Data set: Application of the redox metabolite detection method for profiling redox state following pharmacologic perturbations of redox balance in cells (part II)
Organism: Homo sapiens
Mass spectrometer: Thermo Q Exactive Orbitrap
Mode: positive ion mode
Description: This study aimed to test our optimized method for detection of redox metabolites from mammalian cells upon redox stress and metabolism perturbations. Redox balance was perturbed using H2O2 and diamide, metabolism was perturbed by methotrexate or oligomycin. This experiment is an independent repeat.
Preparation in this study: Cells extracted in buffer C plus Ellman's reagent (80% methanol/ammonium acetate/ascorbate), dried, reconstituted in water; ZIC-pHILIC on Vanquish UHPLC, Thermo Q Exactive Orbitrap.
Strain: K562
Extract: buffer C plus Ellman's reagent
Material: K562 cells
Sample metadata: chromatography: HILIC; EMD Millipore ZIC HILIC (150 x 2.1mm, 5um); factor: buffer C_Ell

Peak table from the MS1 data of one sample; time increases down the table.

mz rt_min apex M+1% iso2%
86.060 6.42 1.4e5 - -
201.123 6.42 1.3e5 - -
90.055 6.42 1.0e5 - -
128.071 6.42 1.0e5 - -
132.065 6.42 8.3e4 - -
154.086 6.42 8.3e4 - -
244.129 6.42 8.3e4 - -
147.076 6.42 7.9e4 - -
706.536 6.42 7.7e4 - -
209.023 6.42 6.9e4 - -
684.201 6.42 6.3e4 - -
142.050 6.42 5.8e4 - -
190.107 6.46 9.1e5 9 -
776.965 6.46 7.1e5 32 15
168.011 6.46 4.3e5 - -
268.090 6.46 3.4e5 - -
172.060 6.46 3.1e5 - -
176.037 6.46 2.2e5 - -
559.997 6.46 2.0e5 - -
175.108 6.46 1.6e5 - -
307.064 6.46 1.6e5 8 -
319.136 6.46 1.4e5 - -
341.181 6.46 1.2e5 - -
337.030 6.46 1.2e5 - -
284.160 6.46 1.2e5 - -
126.055 6.46 1.1e5 - -
129.066 6.46 1.1e5 - -
236.112 6.46 1.0e5 - -
445.977 6.46 8.7e4 - -
266.088 6.46 8.3e4 - -
266.101 6.46 7.5e4 - -
119.016 6.50 8.3e5 - -
410.968 6.50 3.9e5 - -
143.081 6.50 2.5e5 - -
806.940 6.50 2.1e5 - -
347.036 6.50 1.7e5 - -
151.096 6.50 1.6e5 - -
136.043 6.50 1.5e5 - -
391.026 6.50 1.2e5 - -
195.101 6.50 1.1e5 - -
225.098 6.50 1.1e5 - -
246.108 6.50 1.0e5 - -
357.249 6.50 8.9e4 - -
246.094 6.50 8.5e4 - -
532.439 6.50 8.1e4 - -
242.157 6.50 6.6e4 - -
227.063 6.53 8.7e5 - -
106.050 6.53 4.7e5 - -
240.142 6.53 1.4e5 - -
224.113 6.53 1.3e5 - -
243.037 6.53 8.7e4 - -
188.091 6.53 8.3e4 - -
88.039 6.53 7.7e4 - -
284.196 6.57 6.7e5 - -
192.024 6.57 2.9e5 - -
250.139 6.57 1.8e5 - -
222.097 6.57 1.8e5 - -
431.384 6.57 1.6e5 - -
383.399 6.57 1.6e5 - -
121.039 6.57 1.4e5 - -
258.108 6.57 1.3e5 - -
170.081 6.57 1.0e5 - -
232.117 6.57 9.6e4 - -
170.042 6.57 9.4e4 - -
284.098 6.57 9.0e4 - -
358.233 6.57 8.9e4 - -
436.341 6.57 8.6e4 - -
157.133 6.57 8.2e4 - -
477.152 6.57 6.4e4 - -
312.228 6.57 5.4e4 - -
205.082 6.60 1.1e6 8 -
428.275 6.60 1.5e5 - -
464.373 6.60 1.1e5 - -
172.133 6.60 1.1e5 - -
346.054 6.60 8.7e4 - -
372.065 6.60 8.2e4 - -
560.470 6.60 7.8e4 - -
172.169 6.60 7.2e4 - -
142.086 6.60 6.8e4 - -
250.079 6.60 5.8e4 - -
185.165 6.60 5.2e4 - -
256.175 6.60 5.2e4 - -
188.055 6.64 4.4e5 - -
145.072 6.64 2.2e5 - -
133.072 6.64 1.1e5 - -
234.185 6.64 1.0e5 - -
228.083 6.64 9.6e4 - -
191.055 6.64 9.3e4 - -
361.015 6.64 7.7e4 - -
374.062 6.64 7.3e4 - -
160.060 6.64 6.9e4 - -
460.269 6.64 5.8e4 - -
611.183 6.64 5.2e4 - -
358.294 6.64 5.0e4 - -
191.102 6.68 1.0e6 8 -
203.139 6.68 7.7e5 11 -
267.058 6.68 7.6e5 11 -
152.057 6.68 6.7e5 - -
205.104 6.68 4.7e5 - -
243.060 6.68 4.6e5 - -
